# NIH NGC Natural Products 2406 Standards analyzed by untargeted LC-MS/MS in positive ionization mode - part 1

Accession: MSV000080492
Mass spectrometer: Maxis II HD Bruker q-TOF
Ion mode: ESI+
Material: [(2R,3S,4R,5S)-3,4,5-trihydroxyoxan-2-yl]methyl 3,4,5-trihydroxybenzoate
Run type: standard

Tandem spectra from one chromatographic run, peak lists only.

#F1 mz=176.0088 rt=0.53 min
strong (>30%): 95.009 116.007 86.003 104.014
medium (5-30%): 146.005 95.998 125.009 77.983 86.993 76.997 97.004
weak (<5%): 116.996 116.109 120.953 102.954 134.976 124.014 91.919

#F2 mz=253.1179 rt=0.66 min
strong (>30%): 106.064 171.091 217.093 86.003 95.009
medium (5-30%): 125.009 116.008 84.045 108.993 200.063 147.002 79.021 207.031 86.026 118.062 136.998 160.075 174.090 145.083 129.071 144.082 218.079 143.928 172.074 102.953
weak (<5%): 179.948 107.068

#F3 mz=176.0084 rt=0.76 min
strong (>30%): 95.008 104.015 86.003
medium (5-30%): 116.005 95.999 87.997 107.000 137.002 146.011 100.977 134.979 97.001 109.986 118.990 86.993 95.059 125.008
weak (<5%): 110.085 78.995 105.003 87.928 76.997 80.003

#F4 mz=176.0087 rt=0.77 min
strong (>30%): 95.008 104.014 86.004 125.010 94.991 116.005
medium (5-30%): 105.010 107.001 87.994 118.948 107.993 77.985 99.990 113.108 76.998 118.992
weak (<5%): 107.089 146.004

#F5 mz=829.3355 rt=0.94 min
strong (>30%): 251.103 415.171 233.092 122.060
medium (5-30%): 187.085 416.175 234.076 252.108 205.095 123.062
weak (<5%): 142.047 188.090 160.079 251.038 206.078 417.189 415.236 190.085 84.036 92.114 269.115 130.049 415.296 353.049 220.262 252.263

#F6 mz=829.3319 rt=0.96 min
strong (>30%): 415.176 251.104 122.061 233.093
medium (5-30%): 187.088 234.079 416.180 252.108
weak (<5%): 123.064 205.092 253.105 235.097 142.052 415.121 110.052 161.073 186.063 417.183 415.227 251.046 233.958 188.071 206.101 416.125 124.068

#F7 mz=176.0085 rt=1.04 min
strong (>30%): 95.009 104.016 116.005 86.003
medium (5-30%): 86.993 137.006 101.010 96.006 105.014 146.002 118.991 98.008 98.941 74.966 92.941
weak (<5%): 134.980 103.902 77.988 137.922

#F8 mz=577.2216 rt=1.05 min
strong (>30%): 190.086 122.060 541.203 395.149 559.214 493.181 377.138
medium (5-30%): 333.148 208.057 315.136 234.079 191.085 285.128 523.197 413.163 188.071 176.068 251.101 233.089 134.056 97.030 160.076 329.113 146.060 130.050 110.057 162.055 164.069

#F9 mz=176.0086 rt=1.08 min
strong (>30%): 95.008 104.013 116.006
medium (5-30%): 86.003 94.992 125.011 87.003 108.995 105.013 99.988 146.007 96.997 117.972 136.999 76.994

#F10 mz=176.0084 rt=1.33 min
strong (>30%): 95.009 86.004 104.015
medium (5-30%): 116.007 96.001 146.007 94.990 96.997 77.989
weak (<5%): 105.931 76.996 125.010 86.994 70.972 86.047 105.012 124.992 106.999

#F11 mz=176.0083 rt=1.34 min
strong (>30%): 95.009 104.013 86.002 96.003
medium (5-30%): 125.010 116.006 97.004 85.985 108.010 76.997 112.079 146.003 77.987 118.944
weak (<5%): 102.951 105.015 103.897

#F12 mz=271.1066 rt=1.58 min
strong (>30%): 271.109 122.060
medium (5-30%): 253.098 150.054 95.051 208.078
weak (<5%): 254.106 123.064 132.044 148.048 236.074 252.045 252.083 225.107 238.079 134.060 197.084 89.038 94.063 93.057 124.064 211.085 106.065 133.030 105.033 152.063 237.073 144.058

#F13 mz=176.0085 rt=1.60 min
strong (>30%): 95.009 104.014 86.003 116.006
medium (5-30%): 76.999 95.999 146.009 125.011 106.995 109.002 117.005
weak (<5%): 86.992 102.949 100.982 137.992 116.132 115.979 134.981 105.011

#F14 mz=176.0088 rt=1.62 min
strong (>30%): 95.009 104.014 86.002
medium (5-30%): 116.007 146.006 107.001 95.997 76.997 86.995 105.011 113.026 126.008
weak (<5%): 99.989 118.993 125.009 103.993 95.074 96.996 77.988

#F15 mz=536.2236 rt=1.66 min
strong (>30%): 122.060 187.087
medium (5-30%): 233.095 336.135 188.071 536.223 372.160 205.099 518.221 337.136 188.092 354.147 160.075 185.071 355.134 500.202
weak (<5%): 176.072 146.058 150.049 373.159 251.102 234.096 84.045 162.077 213.066 123.065 165.190 161.074

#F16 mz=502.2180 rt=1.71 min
strong (>30%): 171.091 320.140 338.153 502.219 172.097
medium (5-30%): 169.075 339.151 157.075 321.140 150.054 199.088 122.059 154.069 197.072 259.055
weak (<5%): 204.088 134.062 123.064 181.070 106.067 322.143 302.131 173.105 108.954 144.072 163.083 155.059 96.057

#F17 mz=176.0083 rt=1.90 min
strong (>30%): 95.009 104.013 86.003
medium (5-30%): 116.005 96.001 146.007 109.988 107.006 117.009 76.997 86.990
weak (<5%): 79.018 118.001 95.089 77.988 87.008 127.004 87.092 125.013 99.005 80.012 147.005 104.946 86.120 95.112

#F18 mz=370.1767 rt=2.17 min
strong (>30%): 187.086 233.091
medium (5-30%): 338.154 134.060 197.071 161.081 234.096 147.057 339.147 185.064 293.126 187.054 105.073 146.061 233.057
weak (<5%): 168.081 188.086 246.087 170.068 160.076 180.024 149.120 298.077 215.080 122.058 105.040 295.173 135.060

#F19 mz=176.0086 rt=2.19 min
strong (>30%): 95.009 86.002 116.005 104.012
medium (5-30%): 96.006 77.000 146.009 147.009 77.986 125.011 72.987
weak (<5%): 105.012 118.002 109.988 81.994 107.000 138.994 91.064 126.007 80.973 141.036 99.976 94.976 138.974 100.985 95.107 92.997 94.953

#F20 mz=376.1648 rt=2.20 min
strong (>30%): 253.098 251.080 358.158 235.089 122.063
medium (5-30%): 106.063 376.168 236.074 254.103 250.077 107.050 252.090 238.075 359.161 120.042 134.056 226.085 194.079 218.093 284.080 237.084 94.042 191.074 184.064 123.063 108.058 241.096 220.806

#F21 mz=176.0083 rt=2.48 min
strong (>30%): 95.009 86.004 116.004
medium (5-30%): 104.014 146.008 107.002 125.011 103.963 86.993 94.988 95.998
weak (<5%): 89.923 134.975 87.931 95.946 96.109

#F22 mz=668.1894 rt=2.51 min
strong (>30%): 287.055
medium (5-30%): 288.056 177.055
weak (<5%): 668.195 289.056 480.126 286.340 85.030 145.031 158.055 230.078

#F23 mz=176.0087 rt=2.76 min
strong (>30%): 95.009 116.006 104.015
medium (5-30%): 86.004 125.010 76.999 95.998 103.995 77.989 118.994
weak (<5%): 107.001 102.953 76.985 110.959 97.936 107.997 85.882 146.002 116.072 99.005 105.010 145.922 109.985 120.954 89.114

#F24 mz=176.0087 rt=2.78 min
strong (>30%): 95.009 104.015 86.002 116.006
medium (5-30%): 86.992 146.004 107.000 137.002 96.000 95.080 118.990
weak (<5%): 76.998 74.975 108.981 125.011 117.997 120.004 97.995 95.119 118.943 99.012 94.899

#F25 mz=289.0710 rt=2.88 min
strong (>30%): 215.071 153.017 107.048 149.021
medium (5-30%): 243.065 121.029 271.063 179.060 154.020 115.054 166.022 150.023 167.036 135.042 225.057 85.087 187.074 216.069
weak (<5%): 105.073 141.063 108.049 147.047 141.081 151.867 289.073 144.059 253.043 159.076

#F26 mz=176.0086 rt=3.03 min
strong (>30%): 95.009 104.014
medium (5-30%): 116.005 86.004 106.998 146.008 125.009 86.993 97.995 120.002
weak (<5%): 95.998 118.000 116.997 147.002 97.009 100.983 76.997 95.037 138.979 121.886 77.978 109.988 88.000 80.983 173.943 79.068

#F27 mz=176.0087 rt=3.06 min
strong (>30%): 95.009 104.015
medium (5-30%): 116.005 86.004 146.007 86.991 125.009 96.007 76.999
weak (<5%): 116.119 76.980 85.961 137.006 120.961 107.005 124.949 77.985 74.975 97.995 124.889 77.017 102.940 117.998 116.917 85.881

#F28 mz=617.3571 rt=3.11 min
strong (>30%): 617.361
medium (5-30%): 532.270 600.333 250.123 224.110 514.261 384.191 398.214 210.089
weak (<5%): 262.124 237.110 512.289 279.136 226.089 236.106 248.106 252.103 414.214 402.214 198.090 352.170 357.177 275.134 276.131 196.115 264.113 369.186 358.163

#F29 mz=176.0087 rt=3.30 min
strong (>30%): 95.009 116.006 104.013 86.003
medium (5-30%): 125.012 86.992 79.012 78.018 96.007
weak (<5%): 98.983 115.941 119.149 117.997 102.959 118.995 146.005 95.061 100.981 106.995 120.962 82.992

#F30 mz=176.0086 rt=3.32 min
strong (>30%): 95.010 116.006 104.015 86.004
medium (5-30%): 86.993 146.008 125.010
weak (<5%): 113.938 117.998 96.038 89.023 76.997 74.976 129.007 94.988 100.981 88.938 118.991 102.953

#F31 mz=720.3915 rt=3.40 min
strong (>30%): 391.228
medium (5-30%): 392.232 451.250 373.214 197.134 237.162
weak (<5%): 251.181 349.181 345.221 133.100 195.115 252.189 511.276 265.196 253.193 290.199 374.215 393.235 291.205 409.236 183.110 250.171 235.148 209.134 452.247 238.185 348.173 321.154

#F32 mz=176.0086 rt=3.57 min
strong (>30%): 95.009
medium (5-30%): 116.004 104.015 125.010 86.006 96.008 105.013 77.985
weak (<5%): 86.994 108.011 78.990 137.003 102.951 76.999 79.968 95.035

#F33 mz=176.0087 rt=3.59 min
strong (>30%): 95.010 104.014
medium (5-30%): 116.005 86.006 146.009 86.994 97.008 80.017 107.989
weak (<5%): 109.037 105.017 137.004 125.011 85.943 156.973 78.000 95.046 99.010 76.999

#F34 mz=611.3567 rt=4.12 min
strong (>30%): 359.240
medium (5-30%): 360.245 329.191 331.207 223.148 317.193 237.163 265.194 197.132 183.113 344.212 263.183 419.258
weak (<5%): 209.133 222.140 195.116 289.164 302.166 345.220 145.101 330.199 236.154 119.086 263.138 211.150 143.087 251.180 301.159

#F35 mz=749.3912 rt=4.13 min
strong (>30%): 359.236
medium (5-30%): 331.197 197.133 185.132 235.146 133.100 183.118 364.657 289.158 360.228 145.063 329.185 269.195 129.068 261.127 171.125 169.100 209.127 245.152 420.258 611.358 171.073 135.082 222.150 225.163 419.272 303.176 189.091

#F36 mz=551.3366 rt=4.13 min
strong (>30%): 359.245 223.149 156.072 249.179 109.067 183.117 197.129 419.252 301.153 209.138 126.069 184.130 142.056 208.106 265.198 220.119 465.246 195.113 95.049
medium (5-30%): 467.835

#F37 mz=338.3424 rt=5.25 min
strong (>30%): 321.320 191.182 156.141 97.102 97.064 86.058 177.168 139.115 107.089 226.222 237.221 303.305 254.247 167.143 185.190 205.194 298.309 111.076 137.123 149.130 322.320
medium (5-30%): 121.101 151.150 111.117 100.078 163.150 225.220 83.085

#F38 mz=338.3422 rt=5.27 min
strong (>30%): 338.346 321.314 93.073 135.118
medium (5-30%): 72.043 125.096 149.133 86.059 111.115 167.940 91.050 105.042 83.084 95.086 133.083 100.118 72.080 177.165 88.075 84.071 259.928 247.242 268.259 153.124 212.206 303.299 169.017 109.097

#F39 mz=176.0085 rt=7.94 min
strong (>30%): 95.010 86.004 104.015 116.006
medium (5-30%): 96.000 125.011 107.001 86.994 146.008 76.997
weak (<5%): 117.005 87.996 105.013 95.057 109.000 94.963 95.967 78.976 134.980 97.000 107.108 119.993 77.988 115.974 137.005 96.949

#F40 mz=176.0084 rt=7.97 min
strong (>30%): 95.010 104.015 86.003 116.005
medium (5-30%): 125.011 86.995 146.008 96.008 107.001 76.997 97.003
weak (<5%): 108.997 107.996 87.999 77.987 147.008 78.986 146.053 98.018 116.119 117.999 70.981 95.045 95.071 102.954 103.991 99.982 138.032

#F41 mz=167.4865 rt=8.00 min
strong (>30%): 100.002 101.998 79.005 108.018
medium (5-30%): 100.994 111.006 138.018 148.976 109.008 102.996 101.953 84.962 124.993 117.022 160.942 134.920 107.857 112.958 102.109 116.014 95.951 119.003 134.953 138.991 121.913

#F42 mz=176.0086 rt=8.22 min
strong (>30%): 95.009
medium (5-30%): 104.014 86.002 116.006 76.997 107.003 87.000
weak (<5%): 96.003 108.994 77.989 117.005 142.978 146.006 170.958 125.013 116.836 115.984 86.088 109.988 85.981 102.952 95.094 120.960 156.982 78.995

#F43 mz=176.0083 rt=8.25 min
strong (>30%): 95.008 104.015 116.005 86.002
medium (5-30%): 95.999 86.993 107.001 125.012 137.002 76.998 107.993 88.000
weak (<5%): 138.968 78.986 118.989 121.983 77.991 97.993 103.942 146.922
